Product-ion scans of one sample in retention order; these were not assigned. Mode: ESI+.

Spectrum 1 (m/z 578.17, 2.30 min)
VERY STRONG (>70%)	218.984; 231.097; 372.943; 374.941
STRONG (30-70%)	320.074; 332.965; 373.944; 375.942; 470.911; 471.911
MEDIUM (10-30%)	153.066; 213.086; 216.950; 234.961; 333.965; 401.938; 411.923; 426.904; 428.934; 430.932; 444.918; 445.912; 446.944; 468.912; 469.915; 472.908; 473.910; 524.900

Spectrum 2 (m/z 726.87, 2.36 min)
VERY STRONG (>70%)	428.935; 470.912
STRONG (30-70%)	332.963; 333.964; 334.961; 372.943; 373.944; 374.943; 410.922; 412.921; 429.935; 430.932; 446.947; 448.944; 468.914; 469.914; 471.912; 524.904; 525.905; 526.902; 527.903; 582.895; 583.894; 584.897; 640.884
MEDIUM (10-30%)	411.924; 431.933; 641.883

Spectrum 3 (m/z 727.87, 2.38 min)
VERY STRONG (>70%)	428.936; 470.911
STRONG (30-70%)	218.984; 332.963; 334.962; 372.943; 374.942; 410.922; 412.920; 429.935; 430.933; 446.949; 448.944; 468.914; 469.913; 471.912; 472.910; 524.903; 525.904; 526.902; 527.902; 584.898; 640.883
MEDIUM (10-30%)	333.964; 373.943; 411.924; 528.900; 638.885

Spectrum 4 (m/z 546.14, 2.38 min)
VERY STRONG (>70%)	332.963; 428.933
STRONG (30-70%)	218.983; 231.097; 333.964; 334.962; 372.943; 410.922; 412.920; 429.934; 430.932; 446.944
MEDIUM (10-30%)	153.066; 195.076; 213.087; 219.984; 220.981; 314.953; 373.945; 374.942; 400.938; 411.923; 431.933; 447.945; 448.944; 524.903; 525.903; 526.901

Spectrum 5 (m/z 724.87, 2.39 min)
VERY STRONG (>70%)	428.935; 468.913
STRONG (30-70%)	218.984; 332.963; 372.944; 373.945; 410.922; 411.923; 429.935; 430.933; 446.946; 469.914; 470.912; 524.903; 525.905; 526.903; 582.895; 583.894; 584.893; 638.884; 640.883
MEDIUM (10-30%)	333.965; 374.941; 412.922; 447.946; 448.944; 639.885; 641.884

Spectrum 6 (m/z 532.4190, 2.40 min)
VERY STRONG (>70%)	372.943
STRONG (30-70%)	373.944; 374.942; 428.933
MEDIUM (10-30%)	218.983; 332.964; 375.942; 400.938; 401.939; 402.937; 410.922; 411.924; 412.921; 429.934; 430.932; 446.944; 447.945; 448.943; 524.903; 526.902
WEAK (<10%)	258.963; 333.965; 334.962; 354.932; 376.941; 395.959; 431.932; 525.904

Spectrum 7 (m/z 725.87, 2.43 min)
VERY STRONG (>70%)	428.935; 468.913; 469.914; 470.912
STRONG (30-70%)	218.983; 332.964; 372.943; 373.944; 374.942; 410.922; 411.923; 412.921; 429.935; 430.933; 446.946; 448.943; 524.903; 525.905; 526.902; 582.895; 583.896; 584.898; 638.884; 640.882
MEDIUM (10-30%)	334.962; 527.903; 639.883; 641.883

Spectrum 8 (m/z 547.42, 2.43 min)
VERY STRONG (>70%)	332.963
STRONG (30-70%)	218.983; 231.097; 333.964; 334.962; 372.943; 410.922; 411.923; 412.921; 428.933; 429.934; 430.932; 446.944; 448.942; 526.902
MEDIUM (10-30%)	219.984; 220.981; 314.953; 335.963; 373.944; 374.942; 400.937; 413.923; 431.933; 432.931; 447.945; 524.904; 525.904

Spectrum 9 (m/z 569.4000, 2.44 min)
VERY STRONG (>70%)	372.944; 470.912
STRONG (30-70%)	218.983; 332.964; 334.962; 373.944; 374.942; 410.922; 428.934; 429.935; 430.932; 446.945; 468.914; 469.914
MEDIUM (10-30%)	333.965; 375.942; 400.936; 402.935; 411.924; 412.922; 413.870; 431.933; 447.945; 448.943; 471.912; 524.905; 525.904; 526.902

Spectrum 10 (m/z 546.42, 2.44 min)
VERY STRONG (>70%)	332.963; 428.933
STRONG (30-70%)	218.983; 231.097; 333.965; 334.962; 410.922; 411.923; 412.921; 429.934; 430.932; 446.944
MEDIUM (10-30%)	153.066; 195.076; 213.087; 219.984; 220.981; 314.953; 372.943; 373.944; 374.942; 400.937; 431.933; 447.945; 448.943; 524.903; 525.904; 526.902

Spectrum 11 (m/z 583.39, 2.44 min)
VERY STRONG (>70%)	372.943; 468.913; 469.914
STRONG (30-70%)	332.963; 373.944; 374.942; 428.934; 470.912; 526.903; 527.904; 528.902
MEDIUM (10-30%)	218.983; 333.965; 334.962; 410.922; 411.923; 412.921; 429.934; 430.932; 440.918; 441.920; 446.945; 447.945; 508.893; 509.894; 510.892; 524.903; 544.915

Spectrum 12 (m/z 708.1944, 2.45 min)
VERY STRONG (>70%)	231.097
STRONG (30-70%)	153.066; 195.077; 213.087; 332.964; 468.110
MEDIUM (10-30%)	177.066; 218.984; 227.049; 232.081; 263.068; 333.966; 334.962; 372.944; 373.944; 374.940; 410.923; 411.924; 412.920; 428.936; 429.934; 430.933; 431.934; 468.916; 470.912; 524.903; 526.903; 546.141

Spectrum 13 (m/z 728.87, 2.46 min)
VERY STRONG (>70%)	218.984; 332.963; 470.913
STRONG (30-70%)	333.965; 334.962; 372.944; 373.944; 374.941; 410.920; 411.923; 412.922; 428.936; 429.934; 430.934; 446.941; 447.944; 448.943; 468.912; 469.918; 471.913; 472.913; 524.904; 526.902
MEDIUM (10-30%)	220.981; 375.943; 376.941; 431.935; 527.905

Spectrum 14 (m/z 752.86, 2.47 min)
VERY STRONG (>70%)	428.934; 524.903
STRONG (30-70%)	332.963; 372.943; 410.922; 411.924; 412.920; 429.935; 430.932; 446.946; 448.945; 468.913; 469.912; 470.912; 525.905; 526.903; 527.903; 582.893; 638.885; 639.884; 640.883
MEDIUM (10-30%)	218.983; 374.941; 528.899; 583.893; 584.894; 656.848; 684.839

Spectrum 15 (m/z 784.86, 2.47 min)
VERY STRONG (>70%)	372.943; 428.934; 430.932; 524.903; 525.904; 526.902; 606.862; 640.883
STRONG (30-70%)	332.963; 373.944; 374.942; 410.922; 411.923; 412.921; 429.935; 446.948; 448.943; 468.914; 469.914; 470.912; 527.904; 528.900; 605.863; 607.862; 638.883; 639.884; 641.882; 642.881

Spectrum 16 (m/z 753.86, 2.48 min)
VERY STRONG (>70%)	410.923; 428.935; 468.914; 524.904; 526.902
STRONG (30-70%)	332.963; 333.965; 372.944; 411.925; 412.920; 429.936; 430.932; 446.947; 447.946; 469.915; 470.912; 525.904; 527.904; 582.893; 583.895; 584.893; 604.863; 638.884; 639.884; 640.883; 641.883
MEDIUM (10-30%)	218.983; 448.943

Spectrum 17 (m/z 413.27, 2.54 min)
VERY STRONG (>70%)	334.962
STRONG (30-70%)	218.983; 219.984; 220.981; 332.964; 333.964; 335.963; 413.265
MEDIUM (10-30%)	301.141; 315.954; 316.951; 372.945; 388.920
WEAK (<10%)	189.015; 200.973; 221.982; 234.961; 243.998; 314.952; 317.953; 356.979; 357.977; 362.914; 373.946; 374.941; 375.942; 389.922; 390.918

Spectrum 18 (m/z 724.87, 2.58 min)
VERY STRONG (>70%)	204.957; 272.944; 290.942
STRONG (30-70%)	158.964; 226.951; 291.943; 292.940; 318.937; 445.916; 446.910
MEDIUM (10-30%)	205.958; 206.954; 273.945; 274.942; 288.919; 293.942; 319.938; 320.935; 358.928; 359.930; 360.927; 378.924; 405.923; 406.920; 444.915; 468.913; 469.915
WEAK (<10%)	447.912

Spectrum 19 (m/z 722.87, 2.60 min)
VERY STRONG (>70%)	90.977
STRONG (30-70%)	204.957; 272.944; 290.942
MEDIUM (10-30%)	158.964; 220.933; 226.951; 288.921; 291.943; 318.937; 444.914
WEAK (<10%)	106.951; 176.961; 205.958; 206.954; 273.944; 274.942; 292.940; 319.938; 320.937; 334.914; 335.914; 336.911; 358.929; 376.928; 404.925; 405.923; 445.913

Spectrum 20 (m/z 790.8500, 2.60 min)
VERY STRONG (>70%)	272.944; 290.942
STRONG (30-70%)	204.957; 226.951; 288.920; 318.937; 358.929; 444.915
MEDIUM (10-30%)	158.964; 220.933; 273.945; 291.944; 319.938; 320.935; 334.913; 359.930; 386.923; 402.900; 445.916
WEAK (<10%)	205.958; 206.954; 274.942; 289.920; 292.941; 321.936; 336.911; 404.926; 426.907

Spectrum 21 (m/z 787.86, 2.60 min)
VERY STRONG (>70%)	90.977; 204.957; 288.920; 318.937
STRONG (30-70%)	272.944; 290.942
MEDIUM (10-30%)	106.951; 158.964; 205.957; 220.933; 226.951; 291.943; 319.938; 320.934; 334.913
WEAK (<10%)	92.099; 122.924; 174.938; 206.954; 242.925; 268.959; 273.945; 274.944; 292.939; 358.927; 374.943; 375.943; 402.899

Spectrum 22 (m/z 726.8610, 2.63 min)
VERY STRONG (>70%)	272.944
STRONG (30-70%)	90.977; 158.964; 226.951
MEDIUM (10-30%)	204.957; 273.945
WEAK (<10%)	106.951; 122.925; 174.937; 205.958; 227.954; 242.925; 274.942; 288.920; 292.940; 294.875; 318.937; 319.938; 340.931; 386.925; 408.857; 408.917; 409.859

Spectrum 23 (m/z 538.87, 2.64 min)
VERY STRONG (>70%)	220.933; 288.920
STRONG (30-70%)	90.977; 106.951; 334.913
MEDIUM (10-30%)	158.964; 266.853; 334.843; 354.842
WEAK (<10%)	196.869; 198.866; 200.041; 204.957; 226.951; 248.882; 250.878; 264.855; 272.944; 289.922; 316.869; 318.867; 335.915; 352.926; 353.846; 402.766; 402.902; 442.823; 510.814

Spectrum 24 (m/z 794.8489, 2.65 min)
VERY STRONG (>70%)	226.951; 272.944
STRONG (30-70%)	90.977; 158.964
MEDIUM (10-30%)	106.951; 122.924; 204.957; 273.946; 318.867; 408.857
WEAK (<10%)	92.106; 174.938; 242.925; 248.881; 288.918; 294.874; 300.895; 316.869; 318.935; 340.930; 341.933; 362.864; 386.792; 386.853; 386.925; 408.913; 454.776; 476.845

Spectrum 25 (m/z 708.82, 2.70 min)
VERY STRONG (>70%)	232.895; 242.925; 300.895; 368.881
STRONG (30-70%)	226.951; 436.868
MEDIUM (10-30%)	106.951; 112.896; 120.003; 158.964; 174.938; 216.923; 301.970; 352.896
WEAK (<10%)	114.893; 122.925; 135.977; 164.920; 185.959; 234.894; 255.978; 272.944; 369.883; 378.838; 378.899; 436.801; 437.866; 504.859

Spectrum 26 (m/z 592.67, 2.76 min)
VERY STRONG (>70%)	185.960; 206.025
STRONG (30-70%)	190.051
MEDIUM (10-30%)	112.896; 154.083; 169.985; 243.918; 285.903; 301.877; 303.874; 361.004
WEAK (<10%)	96.922; 98.919; 114.893; 170.058; 187.956; 191.054; 201.934; 207.027; 208.021; 213.991; 227.945; 245.915; 287.900; 343.863; 357.113; 359.836; 361.832

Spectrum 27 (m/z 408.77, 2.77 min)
VERY STRONG (>70%)	198.017
STRONG (30-70%)	80.948; 112.896; 114.893; 169.986; 176.034; 190.051
MEDIUM (10-30%)	96.922; 98.919; 154.084; 171.980; 177.024; 185.959; 201.933; 204.076; 206.024; 220.069; 235.066; 236.042; 255.975; 313.934; 315.931
WEAK (<10%)	82.945; 116.891; 120.003; 132.102; 170.970; 289.935

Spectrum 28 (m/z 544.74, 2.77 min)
VERY STRONG (>70%)	190.051; 206.025
MEDIUM (10-30%)	154.083; 185.960
WEAK (<10%)	80.948; 96.922; 98.919; 114.893; 130.977; 146.951; 169.986; 170.058; 191.054; 192.007; 192.045; 198.017; 207.028; 208.022; 213.990; 220.068; 236.043; 280.092; 311.918; 337.048; 357.111; 361.000; 365.105; 376.980

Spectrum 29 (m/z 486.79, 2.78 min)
VERY STRONG (>70%)	190.051
STRONG (30-70%)	206.025
MEDIUM (10-30%)	154.084; 185.960; 198.017; 213.991; 361.003
WEAK (<10%)	80.948; 96.922; 146.951; 169.986; 170.058; 191.054; 192.008; 192.045; 192.998; 196.866; 207.028; 208.021; 215.988; 220.069; 250.006; 254.823; 280.092; 311.917; 313.935; 357.112; 366.110

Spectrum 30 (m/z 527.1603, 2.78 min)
VERY STRONG (>70%)	206.025; 527.158
STRONG (30-70%)	190.051
MEDIUM (10-30%)	154.084; 361.003
WEAK (<10%)	146.951; 169.985; 170.058; 177.025; 184.002; 185.959; 191.054; 192.009; 192.047; 198.018; 201.934; 204.076; 207.028; 208.021; 214.007; 220.069; 236.042; 321.145; 345.013; 347.094; 357.111; 365.107; 509.148

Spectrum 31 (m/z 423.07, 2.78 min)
VERY STRONG (>70%)	190.051
STRONG (30-70%)	365.105
MEDIUM (10-30%)	80.948; 366.108
WEAK (<10%)	96.922; 112.896; 114.893; 130.978; 132.102; 140.068; 154.084; 162.112; 168.069; 169.986; 176.035; 185.960; 186.944; 187.958; 191.054; 192.009; 192.045; 198.017; 203.052; 206.025; 212.007; 213.990; 299.029

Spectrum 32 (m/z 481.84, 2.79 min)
VERY STRONG (>70%)	190.051
STRONG (30-70%)	365.106
MEDIUM (10-30%)	206.024
WEAK (<10%)	112.896; 130.977; 132.102; 140.044; 140.068; 154.084; 169.985; 170.058; 176.035; 185.960; 191.054; 192.046; 198.017; 203.052; 208.022; 212.008; 213.990; 220.070; 248.009; 250.006; 329.086; 357.114; 366.109

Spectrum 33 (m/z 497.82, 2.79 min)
VERY STRONG (>70%)	190.051; 206.025
STRONG (30-70%)	154.084
MEDIUM (10-30%)	198.017
WEAK (<10%)	95.011; 130.978; 132.102; 155.087; 169.986; 170.058; 176.035; 185.960; 190.024; 191.054; 192.046; 198.088; 207.028; 208.022; 213.990; 220.071; 227.981; 248.009; 321.144; 345.013; 357.113; 365.106; 381.077; 439.025

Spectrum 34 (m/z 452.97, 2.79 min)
VERY STRONG (>70%)	190.051
STRONG (30-70%)	154.084
MEDIUM (10-30%)	132.102; 206.025
WEAK (<10%)	118.061; 118.087; 130.977; 140.068; 155.087; 160.997; 168.069; 169.985; 170.058; 176.035; 185.960; 191.054; 198.018; 212.007; 220.070; 248.009; 285.178; 299.028; 321.144; 337.048; 357.112; 359.004

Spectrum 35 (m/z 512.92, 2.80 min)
VERY STRONG (>70%)	190.051
STRONG (30-70%)	206.025
MEDIUM (10-30%)	154.084; 169.986; 170.970
WEAK (<10%)	130.977; 132.102; 170.057; 176.035; 185.960; 190.026; 191.054; 192.009; 192.046; 198.018; 207.028; 208.023; 212.007; 214.006; 220.071; 285.178; 321.145; 357.113; 359.005; 361.002; 365.109; 389.033

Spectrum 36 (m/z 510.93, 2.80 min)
VERY STRONG (>70%)	190.051
MEDIUM (10-30%)	154.084; 169.986; 206.025
WEAK (<10%)	132.102; 155.087; 168.044; 168.069; 170.058; 176.035; 185.959; 190.026; 191.055; 192.046; 198.017; 208.022; 212.007; 214.006; 220.071; 285.178; 321.145; 337.049; 343.137; 357.119; 359.002; 365.105

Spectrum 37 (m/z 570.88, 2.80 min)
VERY STRONG (>70%)	190.051
STRONG (30-70%)	154.084; 206.025
MEDIUM (10-30%)	170.057; 365.108
WEAK (<10%)	92.099; 112.896; 132.102; 140.068; 155.087; 169.986; 185.959; 190.024; 191.055; 192.046; 198.016; 208.023; 212.008; 213.991; 220.071; 227.981; 248.010; 285.178; 321.143; 337.048; 357.112; 403.024; 405.010

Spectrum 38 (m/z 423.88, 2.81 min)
VERY STRONG (>70%)	190.051; 365.105
MEDIUM (10-30%)	80.948; 132.102; 154.084; 190.026; 212.007
WEAK (<10%)	82.945; 140.068; 148.004; 162.112; 168.068; 169.986; 170.058; 176.035; 191.054; 192.046; 198.017; 206.025; 213.989; 220.068; 269.966; 271.162; 277.046; 299.027; 366.108; 387.035; 389.029

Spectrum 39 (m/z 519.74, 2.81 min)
VERY STRONG (>70%)	190.051
STRONG (30-70%)	154.084; 168.069; 176.035; 206.025
MEDIUM (10-30%)	132.102; 168.044; 170.057; 190.026; 198.017; 206.000; 212.008
WEAK (<10%)	140.068; 169.986; 170.970; 191.054; 208.023; 213.991; 220.072; 285.178; 345.013; 357.112; 373.048; 387.036; 389.032; 403.025; 405.018; 444.994

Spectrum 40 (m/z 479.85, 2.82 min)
VERY STRONG (>70%)	190.051
STRONG (30-70%)	206.025; 365.105
MEDIUM (10-30%)	154.084; 206.000; 212.007; 361.987
WEAK (<10%)	132.102; 164.920; 169.986; 170.058; 176.035; 185.960; 186.943; 190.026; 191.054; 198.017; 208.022; 213.990; 214.007; 227.981; 248.009; 331.984; 357.111; 361.002; 387.035; 405.012; 409.006

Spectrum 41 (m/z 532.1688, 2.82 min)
VERY STRONG (>70%)	190.051
STRONG (30-70%)	190.026
MEDIUM (10-30%)	206.025
WEAK (<10%)	130.978; 132.102; 154.084; 172.999; 191.054; 198.017; 208.023; 212.007; 227.982; 357.112; 379.071; 401.026

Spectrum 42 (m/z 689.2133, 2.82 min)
VERY STRONG (>70%)	190.051
STRONG (30-70%)	154.084; 206.025; 689.209
MEDIUM (10-30%)	132.102; 170.058; 190.025; 206.000
WEAK (<10%)	92.100; 124.115; 126.095; 140.068; 176.917; 185.960; 192.047; 208.023; 212.007; 227.981; 357.118; 389.036; 403.023; 465.711; 466.993; 570.492

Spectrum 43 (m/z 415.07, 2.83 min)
VERY STRONG (>70%)	190.051
STRONG (30-70%)	132.102; 190.026
MEDIUM (10-30%)	357.112
WEAK (<10%)	118.086; 154.084; 168.044; 168.069; 169.986; 170.970; 172.999; 176.035; 191.054; 198.017; 206.025; 208.022; 212.007; 227.981; 248.010; 249.181; 358.114; 379.076

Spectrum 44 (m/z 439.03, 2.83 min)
VERY STRONG (>70%)	190.051
STRONG (30-70%)	96.922; 154.084; 190.026; 206.025; 227.982
MEDIUM (10-30%)	132.102; 169.986; 170.970; 176.035; 198.017; 206.000; 212.007; 403.024
WEAK (<10%)	118.061; 140.068; 146.118; 162.113; 168.044; 170.058; 191.053; 192.009; 213.990; 214.007; 271.964; 343.976; 365.106; 404.026

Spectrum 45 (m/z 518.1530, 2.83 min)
VERY STRONG (>70%)	176.035; 190.051
STRONG (30-70%)	190.026; 206.025; 212.007
MEDIUM (10-30%)	154.084; 365.107; 387.034
WEAK (<10%)	92.107; 96.922; 118.062; 132.102; 140.043; 140.068; 162.113; 168.068; 169.986; 170.059; 170.970; 191.054; 192.047; 198.018; 206.001; 208.023; 227.982; 280.092; 422.834; 443.444

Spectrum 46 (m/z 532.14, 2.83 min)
VERY STRONG (>70%)	190.051
STRONG (30-70%)	190.026
MEDIUM (10-30%)	206.025; 379.074; 475.104
WEAK (<10%)	132.102; 154.084; 169.985; 172.999; 176.035; 191.028; 191.054; 192.008; 206.001; 208.022; 212.007; 227.982; 357.116; 387.035; 401.026; 403.018; 437.029; 458.984; 460.977

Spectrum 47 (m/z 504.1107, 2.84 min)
VERY STRONG (>70%)	190.051
STRONG (30-70%)	190.026
MEDIUM (10-30%)	206.025; 212.008
WEAK (<10%)	85.029; 127.039; 132.102; 145.050; 154.084; 162.025; 163.060; 168.044; 168.068; 169.986; 170.057; 170.970; 172.998; 176.036; 184.095; 186.944; 191.054; 198.017; 206.000; 220.066; 271.963; 357.112; 379.070; 389.033

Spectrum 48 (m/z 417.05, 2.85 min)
VERY STRONG (>70%)	190.051
STRONG (30-70%)	190.025; 212.007
MEDIUM (10-30%)	132.102; 154.084; 176.035; 191.054; 206.024; 381.035
WEAK (<10%)	76.040; 118.086; 146.117; 154.059; 168.044; 168.069; 169.986; 170.969; 185.960; 186.943; 192.008; 192.024; 192.047; 206.001; 214.007; 227.981; 242.006; 321.996; 357.111

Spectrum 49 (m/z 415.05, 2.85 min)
VERY STRONG (>70%)	190.051
STRONG (30-70%)	190.025
MEDIUM (10-30%)	132.102; 212.007
WEAK (<10%)	92.106; 118.061; 118.086; 132.077; 146.118; 154.084; 168.044; 168.069; 169.986; 170.970; 176.036; 179.005; 191.028; 191.054; 206.000; 206.024; 206.043; 208.021; 227.981; 229.979; 236.149; 290.207; 357.112; 379.076

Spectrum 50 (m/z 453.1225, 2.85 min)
VERY STRONG (>70%)	453.121
STRONG (30-70%)	291.068; 347.094
WEAK (<10%)	85.029; 127.039; 129.016; 132.102; 145.050; 176.035; 185.042; 190.025; 190.051; 206.025; 212.007; 292.071; 329.084; 348.098; 359.985; 365.105

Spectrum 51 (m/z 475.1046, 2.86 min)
VERY STRONG (>70%)	475.103
MEDIUM (10-30%)	445.092
WEAK (<10%)	104.993; 154.084; 165.013; 168.044; 169.986; 176.034; 180.895; 190.026; 190.051; 191.055; 206.002; 206.025; 207.024; 212.007; 227.982; 251.049; 267.043; 283.039; 313.051; 413.103; 446.096

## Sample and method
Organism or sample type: Theonella swinhoei
MS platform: Q Exactive
Preparation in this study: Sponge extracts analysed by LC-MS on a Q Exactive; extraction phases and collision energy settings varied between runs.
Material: sponge tissue
Study: Theonella swinhoei (white chemotype)
Repository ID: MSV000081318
